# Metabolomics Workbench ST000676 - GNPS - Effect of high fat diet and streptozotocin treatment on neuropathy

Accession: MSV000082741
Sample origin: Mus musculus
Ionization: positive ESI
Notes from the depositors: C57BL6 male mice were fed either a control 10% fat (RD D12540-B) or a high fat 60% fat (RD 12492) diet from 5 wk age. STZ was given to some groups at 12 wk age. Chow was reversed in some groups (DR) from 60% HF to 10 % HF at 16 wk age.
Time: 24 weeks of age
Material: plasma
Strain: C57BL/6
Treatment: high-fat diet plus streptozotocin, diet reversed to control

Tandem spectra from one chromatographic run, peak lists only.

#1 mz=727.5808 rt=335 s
strong (>30%): 184.0719 449.3603
medium (5-30%): 709.5689

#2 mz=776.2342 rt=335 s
strong (>30%): 776.2335
medium (5-30%): 281.0513 297.0804 341.0205 355.0694 371.1021 429.0891 445.1235 503.1113 741.2018

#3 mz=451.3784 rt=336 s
strong (>30%): 409.3286 451.3733
medium (5-30%): 59.0628 177.0937 265.1811 279.1925 293.2128 307.2299 321.2391 391.3193

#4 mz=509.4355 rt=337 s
strong (>30%): 509.4312
medium (5-30%): 59.0627 88.1128 118.1245 119.0265 301.1356 301.1544 451.3676 491.4674
weak (<5%): 187.0347

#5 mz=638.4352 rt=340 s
strong (>30%): 621.3104 638.4328
medium (5-30%): 88.1125 509.1852 565.2485
weak (<5%): 453.1250

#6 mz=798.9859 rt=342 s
strong (>30%): 391.2843
medium (5-30%): 149.0231 167.0315 279.1588 392.2895
weak (<5%): 184.0717 408.3165

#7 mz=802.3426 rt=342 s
strong (>30%): 219.1745 220.1772 785.5314
medium (5-30%): 203.1432 729.4700
weak (<5%): 784.5254 799.9993

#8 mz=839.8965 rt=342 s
strong (>30%): 449.3585 781.5587
medium (5-30%): 184.0708 756.5826 757.5671 779.0779 781.5932
weak (<5%): 219.1792

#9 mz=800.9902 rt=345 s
strong (>30%): 219.1739 784.5280
medium (5-30%): 728.4641

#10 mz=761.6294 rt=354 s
strong (>30%): 703.5758
medium (5-30%): 184.0727

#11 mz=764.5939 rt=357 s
strong (>30%): 706.5385
medium (5-30%): 184.0731 579.5317

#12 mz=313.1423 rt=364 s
strong (>30%): 91.0552 149.0234 205.0852 313.1440
medium (5-30%): 229.1547 239.0716 271.9509 277.2154 296.2184
weak (<5%): 121.0276

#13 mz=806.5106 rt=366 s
strong (>30%): 184.0724
medium (5-30%): 124.9992 184.9608 496.3396 803.9995
weak (<5%): 86.0971 184.8563 185.1671 550.3298 623.5028

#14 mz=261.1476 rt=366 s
strong (>30%): 98.9737 158.9988
medium (5-30%): 99.9843 140.0026 158.9900 159.0296 160.0368 200.0619 201.0557 244.1480

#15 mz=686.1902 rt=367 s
strong (>30%): 149.0222 279.1604 355.0694 391.2869 686.1869
medium (5-30%): 167.0331 205.0862 261.1516 281.0480 371.1018

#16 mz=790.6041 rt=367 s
strong (>30%): 732.5550 790.5976
medium (5-30%): 184.0724 369.3525 404.3875

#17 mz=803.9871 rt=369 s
strong (>30%): 184.0732 413.2679 621.4843 745.4786 782.5827 783.5607 783.5979 784.5595
medium (5-30%): 414.2777 782.5490

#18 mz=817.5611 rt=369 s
strong (>30%): 806.5706
medium (5-30%): 184.0723 645.4873 759.5721 769.4809 807.5726

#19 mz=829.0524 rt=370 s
strong (>30%): 645.4830 646.4848 769.4797 770.4802
medium (5-30%): 623.5031 624.5073 829.0525
weak (<5%): 146.9816

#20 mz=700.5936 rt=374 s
strong (>30%): 264.2684 520.5092 682.5618
medium (5-30%): 502.4982 538.5201
weak (<5%): 683.4784

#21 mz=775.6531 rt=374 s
strong (>30%): 717.5897
medium (5-30%): 184.0729 758.5706 775.6450

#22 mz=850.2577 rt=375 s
strong (>30%): 355.0686 850.2474
medium (5-30%): 281.0515 341.0143 371.1010 429.0883 445.1181 503.0988 792.5979 815.2050

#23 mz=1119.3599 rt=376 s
strong (>30%): 717.5889 739.5743 1119.3536
medium (5-30%): 680.5095 739.6274 740.5637 740.6119 741.5891 758.5773 782.5681

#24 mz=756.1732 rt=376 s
strong (>30%): 184.0717
medium (5-30%): 185.0770 186.0785 615.5326 696.4752

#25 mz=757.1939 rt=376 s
strong (>30%): 184.0717 478.3315
medium (5-30%): 185.0750 502.3331 502.3507 575.5110 576.5323 629.4496 737.4429 754.5491

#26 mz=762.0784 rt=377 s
strong (>30%): 184.0728 185.0758 186.0774
medium (5-30%): 187.0806 759.5719

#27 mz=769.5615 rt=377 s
strong (>30%): 758.5712
medium (5-30%): 184.0727 597.4839 721.4797 759.5673 769.5587

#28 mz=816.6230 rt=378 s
strong (>30%): 758.5701
medium (5-30%): 184.0727 816.6238

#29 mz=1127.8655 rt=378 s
strong (>30%): 717.5851 739.5753 780.5547
medium (5-30%): 184.0717 718.5740 758.5530 758.5834 759.5568 781.5256 782.5617

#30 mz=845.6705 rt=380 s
strong (>30%): 758.5678
medium (5-30%): 184.0723 787.5932 845.6699

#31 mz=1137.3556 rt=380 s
strong (>30%): 758.5716
medium (5-30%): 781.5469 784.5861 807.5471
weak (<5%): 758.5211 759.5739 831.5552

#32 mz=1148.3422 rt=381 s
strong (>30%): 758.5657 780.5492 1148.3340
medium (5-30%): 184.0753 717.5908 721.4889 759.5492 806.5747 808.5672 830.5801

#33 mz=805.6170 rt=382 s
strong (>30%): 805.6111
medium (5-30%): 184.0731 622.4885 746.4834 747.5753 780.5551 784.5883 785.5892
weak (<5%): 621.4844 745.4838

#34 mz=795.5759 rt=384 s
strong (>30%): 784.5840
medium (5-30%): 184.0730 623.5035 747.4963 785.5950

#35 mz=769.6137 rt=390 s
strong (>30%): 580.5378
medium (5-30%): 579.5352 752.5530

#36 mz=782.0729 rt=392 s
strong (>30%): 184.0732 756.5548 757.5580
medium (5-30%): 697.4775 731.6102 748.4924 753.5674 753.5950 754.5906 755.5965

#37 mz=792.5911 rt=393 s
strong (>30%): 734.5714 792.5938
medium (5-30%): 184.0735

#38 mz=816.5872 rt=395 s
strong (>30%): 756.5492 758.5679 816.5963
medium (5-30%): 184.0726 760.5771
weak (<5%): 675.5364 697.4800 757.5062

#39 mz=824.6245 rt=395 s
strong (>30%): 766.5738
medium (5-30%): 184.0735 546.4922 756.5558
weak (<5%): 737.5768

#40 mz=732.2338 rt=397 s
strong (>30%): 184.0720
medium (5-30%): 185.0768 614.1807

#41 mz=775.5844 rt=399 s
strong (>30%): 184.0716 385.2681 386.2746 390.2786 634.5235 760.5739 767.5792 768.5671 768.5990
medium (5-30%): 391.2725

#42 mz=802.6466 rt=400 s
strong (>30%): 744.5888 802.6370
medium (5-30%): 184.0715 219.1736 784.6002

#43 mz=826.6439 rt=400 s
strong (>30%): 768.5922 826.6405
medium (5-30%): 184.0714 766.5984

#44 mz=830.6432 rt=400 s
strong (>30%): 772.5870 830.6318
medium (5-30%): 184.0733 219.1764 220.1712 647.5026 757.4989 760.5964 771.4829 813.5436

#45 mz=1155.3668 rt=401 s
strong (>30%): 782.5674 1155.3693
medium (5-30%): 760.5770 766.5691 767.5767 768.5865 783.5691 784.5647 790.5742
weak (<5%): 761.5804

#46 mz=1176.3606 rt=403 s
strong (>30%): 782.5632 1176.3690
medium (5-30%): 760.5861 761.5776 783.5596 783.5878 810.6038 832.5788
weak (<5%): 784.5779 809.5712

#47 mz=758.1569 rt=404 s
strong (>30%): 184.0722

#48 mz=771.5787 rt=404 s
strong (>30%): 184.0729 760.5840
medium (5-30%): 185.0762 599.4999 723.4960 761.5912

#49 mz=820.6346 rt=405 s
strong (>30%): 184.0725 762.5931
medium (5-30%): 761.5840 782.5691 783.5682 784.5784

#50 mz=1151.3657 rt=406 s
strong (>30%): 760.5893 782.5688 1151.3636
medium (5-30%): 184.0715 761.5914 783.5612 808.6120
weak (<5%): 857.5728

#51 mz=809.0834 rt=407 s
strong (>30%): 625.5128 626.5219 749.5046 750.5140 760.5837 809.0868
medium (5-30%): 603.5351 761.5909 782.5695 783.5728

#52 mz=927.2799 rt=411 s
strong (>30%): 810.5999 927.2747
medium (5-30%): 184.0748 355.0724 786.5878 808.6025 809.5842 811.6042 812.6000 892.2614

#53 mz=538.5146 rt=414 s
strong (>30%): 264.2689 520.5098
medium (5-30%): 281.0509 282.0519 282.2772 283.0493 417.0368 505.1094 521.1387 538.5205

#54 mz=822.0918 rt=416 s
strong (>30%): 184.0731 808.5792 809.5886 810.5972 811.6141 822.0906
medium (5-30%): 625.5139 627.5443 749.5125 786.6037

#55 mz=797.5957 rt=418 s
strong (>30%): 608.5702 786.6015
medium (5-30%): 184.0725 607.5696 614.5180 625.5170 738.5157 749.5149 780.5820

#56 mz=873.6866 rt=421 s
strong (>30%): 786.5983
medium (5-30%): 184.0726 815.6334 873.6895

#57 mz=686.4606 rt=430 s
strong (>30%): 279.1565 391.2871
medium (5-30%): 149.0232 167.0326 205.0870 669.4844

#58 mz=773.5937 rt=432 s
strong (>30%): 184.0730 762.6010
medium (5-30%): 185.0760 601.5193 725.5132

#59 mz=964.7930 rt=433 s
strong (>30%): 574.5170 964.7952
medium (5-30%): 413.2664

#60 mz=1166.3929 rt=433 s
strong (>30%): 784.5834 785.5957 1166.3756
medium (5-30%): 574.5158 786.6091 1126.0527
weak (<5%): 572.6750 613.6016 725.5112 786.5565

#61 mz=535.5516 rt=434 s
strong (>30%): 264.2690 265.2725
medium (5-30%): 252.2690 253.2719 282.2791 283.2824 505.5181 517.5164

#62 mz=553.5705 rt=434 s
strong (>30%): 264.2690 265.2724 535.5283
medium (5-30%): 252.2684 253.2719 282.2798 283.2830 505.5190 517.5189

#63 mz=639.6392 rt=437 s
strong (>30%): 622.3138 639.6400
medium (5-30%): 88.1129 510.1884 534.5233 552.5377 566.2530
weak (<5%): 264.2686 370.3633 509.1932

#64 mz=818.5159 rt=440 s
strong (>30%): 758.5034 818.5262
medium (5-30%): 715.4630
weak (<5%): 184.0739

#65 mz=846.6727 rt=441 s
strong (>30%): 788.6181
medium (5-30%): 184.0726 764.5200

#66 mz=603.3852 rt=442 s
strong (>30%): 88.1129 223.0469 269.1302 279.1032
medium (5-30%): 335.1727 369.3562

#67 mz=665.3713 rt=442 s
strong (>30%): 567.2632 605.3148 623.3271 665.3741
medium (5-30%): 215.1413 271.2049 279.1118 335.1795 511.2030
weak (<5%): 417.1625

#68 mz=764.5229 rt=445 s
strong (>30%): 579.5375
medium (5-30%): 184.0731 185.0760

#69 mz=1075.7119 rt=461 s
strong (>30%): 685.4321 1075.7109
medium (5-30%): 413.2650

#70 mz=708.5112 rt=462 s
strong (>30%): 663.4529 708.5123
medium (5-30%): 495.2690 551.3308 607.3928
weak (<5%): 439.2062 567.5583 651.2159 667.2313

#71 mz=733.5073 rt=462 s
strong (>30%): 733.5145
medium (5-30%): 71.0607 592.5872
weak (<5%): 184.0698 341.3010 341.3089 592.5540 615.1924 616.1759

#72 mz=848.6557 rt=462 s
strong (>30%): 790.6312 848.6581
medium (5-30%): 184.0724

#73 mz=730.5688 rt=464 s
strong (>30%): 730.5746
medium (5-30%): 339.2880 392.2913 589.5599
weak (<5%): 307.3012 311.2551 338.2341 420.3183 462.2933 712.5453

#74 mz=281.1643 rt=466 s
strong (>30%): 149.0230 150.0261 151.0279
medium (5-30%): 206.0885 207.0904 281.1667
weak (<5%): 121.0293 123.0342 205.0880

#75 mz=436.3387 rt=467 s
strong (>30%): 391.2846 436.3431
medium (5-30%): 149.0235 377.1352 395.0933 419.3228
weak (<5%): 113.0585 167.0341 261.0312 261.1475

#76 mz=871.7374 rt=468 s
strong (>30%): 813.6870 871.7380
medium (5-30%): 184.0717 266.9783 815.6306 815.6833
weak (<5%): 769.2611 784.5978 815.7135 836.6774

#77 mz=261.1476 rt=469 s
strong (>30%): 98.9755 158.9974 242.9779
medium (5-30%): 88.1101 140.0143 141.0022 159.0358 160.0368 201.0763 202.1103

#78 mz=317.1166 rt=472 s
strong (>30%): 317.1152
medium (5-30%): 128.9532 256.9660
weak (<5%): 98.9726 102.0902 147.1190 168.9429 257.9594 281.2421 299.2793

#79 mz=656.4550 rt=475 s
strong (>30%): 309.0475 591.3715 621.4225 656.4561
medium (5-30%): 281.0180 297.0089 549.2896 579.3363 579.3566 639.4285

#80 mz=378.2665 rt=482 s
strong (>30%): 100.1119 378.2691
medium (5-30%): 55.0607 100.1323 253.0769 257.9614 317.9812 325.2152 343.2162 361.3081

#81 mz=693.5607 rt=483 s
strong (>30%): 413.2674 414.2711 415.2721
medium (5-30%): 301.1389 302.1455 303.1448 633.4739

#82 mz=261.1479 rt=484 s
strong (>30%): 98.9743 99.9773 158.9948
medium (5-30%): 102.0908 141.0004 141.0083 159.9948 201.0312 220.0634 244.1260

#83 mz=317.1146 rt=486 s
strong (>30%): 317.1127
medium (5-30%): 210.9904 256.9659 259.1941 300.1321
weak (<5%): 102.0898 128.9530 254.9849 282.2265 300.1236

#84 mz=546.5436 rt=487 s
strong (>30%): 151.0967 546.5442
medium (5-30%): 89.0609 133.0902 403.2206 529.3575 529.3873
weak (<5%): 109.1039 291.2339 347.3127

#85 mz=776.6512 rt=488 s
strong (>30%): 776.6452
medium (5-30%): 184.0732 579.5385 720.5558
weak (<5%): 477.3757 716.4653 774.1436

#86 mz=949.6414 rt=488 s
strong (>30%): 949.6412
medium (5-30%): 219.1730 255.1388 311.2023 820.4875 876.5405 876.5695 932.5911 932.6228
weak (<5%): 764.4398

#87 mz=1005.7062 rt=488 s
strong (>30%): 932.6147 1005.7067
medium (5-30%): 219.1747 255.1377 311.1993 820.4823 876.5594
weak (<5%): 367.2606 423.3335 988.6688

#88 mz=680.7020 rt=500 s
strong (>30%): 663.4538
medium (5-30%): 495.2652 551.3274 607.3896 680.6995

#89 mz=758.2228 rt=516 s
strong (>30%): 758.2229
medium (5-30%): 281.0510 341.0174 429.0894 503.1053
weak (<5%): 147.0649 207.0318 221.0833 355.0699 415.0378

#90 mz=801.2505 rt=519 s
strong (>30%): 219.1741 801.2487
medium (5-30%): 59.0627
weak (<5%): 393.2927 660.6420 700.4868 784.5226 784.5645

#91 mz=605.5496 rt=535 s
strong (>30%): 605.5486
weak (<5%): 223.0511 271.2065 279.1139 297.1295 335.1772 549.2601

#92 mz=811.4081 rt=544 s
strong (>30%): 811.4064
medium (5-30%): 709.3798

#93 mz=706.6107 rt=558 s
strong (>30%): 369.3520 706.6177
medium (5-30%): 367.3362 671.5837 689.7177
weak (<5%): 303.2306 591.5712 686.6268 689.5201 689.6407

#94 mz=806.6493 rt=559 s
strong (>30%): 702.6036 806.6575
medium (5-30%): 343.2587 547.4704 575.5059
weak (<5%): 184.0741 422.3313

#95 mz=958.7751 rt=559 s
strong (>30%): 680.6215
medium (5-30%): 301.1411 958.7753

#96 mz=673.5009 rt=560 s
strong (>30%): 638.6147
medium (5-30%): 358.3395

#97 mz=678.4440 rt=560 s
strong (>30%): 643.6395
medium (5-30%): 361.3558 362.3586 641.6309 642.6342

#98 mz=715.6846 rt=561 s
strong (>30%): 715.6919
medium (5-30%): 59.0611 633.5723
weak (<5%): 369.3433 369.3570 369.3744 370.3422 437.1913 445.2083 698.6703

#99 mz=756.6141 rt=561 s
strong (>30%): 696.5797 756.6091
medium (5-30%): 337.2414
weak (<5%): 397.2901 636.5321

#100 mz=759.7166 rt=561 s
strong (>30%): 102.1289 184.0709 640.6267
medium (5-30%): 102.0925 337.2431 339.2410 696.5764 696.6053 699.5660 699.6058
